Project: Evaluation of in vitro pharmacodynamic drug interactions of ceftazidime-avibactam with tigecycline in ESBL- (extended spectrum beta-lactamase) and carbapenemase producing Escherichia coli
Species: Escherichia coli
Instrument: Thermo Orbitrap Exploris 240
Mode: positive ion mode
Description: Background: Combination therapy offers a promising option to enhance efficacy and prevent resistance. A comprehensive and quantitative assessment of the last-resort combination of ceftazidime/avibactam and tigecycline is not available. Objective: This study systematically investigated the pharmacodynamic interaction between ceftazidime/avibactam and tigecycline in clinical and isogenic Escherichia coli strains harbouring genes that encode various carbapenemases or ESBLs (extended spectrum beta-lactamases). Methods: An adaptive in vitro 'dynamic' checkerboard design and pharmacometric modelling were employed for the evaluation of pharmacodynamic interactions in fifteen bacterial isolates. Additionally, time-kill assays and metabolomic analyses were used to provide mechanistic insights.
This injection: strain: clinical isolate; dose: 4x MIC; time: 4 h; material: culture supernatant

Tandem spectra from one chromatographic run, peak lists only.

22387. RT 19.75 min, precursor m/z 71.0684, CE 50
strong (>30%): 71.0683
medium (5-30%): 56.3500

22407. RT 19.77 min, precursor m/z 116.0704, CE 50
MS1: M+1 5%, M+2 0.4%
strong (>30%): 70.0650
medium (5-30%): 116.0705

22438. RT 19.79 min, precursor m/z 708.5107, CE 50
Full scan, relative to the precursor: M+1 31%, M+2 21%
strong (>30%): 336.6596 388.7526 495.2701 548.7057

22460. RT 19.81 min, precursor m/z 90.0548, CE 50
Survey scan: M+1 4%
strong (>30%): 44.0494
weak (<5%): 90.0548

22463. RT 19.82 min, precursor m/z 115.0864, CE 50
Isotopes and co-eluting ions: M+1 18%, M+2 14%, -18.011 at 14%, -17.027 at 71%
strong (>30%): 70.0650
medium (5-30%): 115.0865
weak (<5%): 40.6473 42.1799 45.5423 55.5774 58.3806 64.1864

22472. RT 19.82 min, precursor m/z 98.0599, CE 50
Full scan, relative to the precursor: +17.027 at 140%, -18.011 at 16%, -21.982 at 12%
strong (>30%): 70.0648 98.0603

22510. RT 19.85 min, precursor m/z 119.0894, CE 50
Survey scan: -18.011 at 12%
strong (>30%): 55.9443 73.0843 75.2048 79.3109 85.4804

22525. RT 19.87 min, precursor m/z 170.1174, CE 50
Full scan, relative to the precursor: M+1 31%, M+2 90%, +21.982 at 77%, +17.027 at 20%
strong (>30%): 44.7019 46.7825 56.9578 62.3057 70.1840 99.9105 102.7943 117.8620 123.7699

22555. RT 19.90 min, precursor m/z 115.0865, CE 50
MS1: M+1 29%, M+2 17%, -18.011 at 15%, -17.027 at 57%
strong (>30%): 70.0650
medium (5-30%): 115.0867
weak (<5%): 65.6552 98.9852

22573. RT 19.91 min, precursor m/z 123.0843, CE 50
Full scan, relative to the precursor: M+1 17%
strong (>30%): 42.4363 79.5925 105.0742 107.7259 109.3643 123.0842

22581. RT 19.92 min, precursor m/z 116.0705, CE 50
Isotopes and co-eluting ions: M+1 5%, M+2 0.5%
strong (>30%): 70.0650
medium (5-30%): 116.0705

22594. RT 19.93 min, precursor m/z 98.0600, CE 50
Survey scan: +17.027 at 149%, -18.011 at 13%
strong (>30%): 70.0651 98.0603
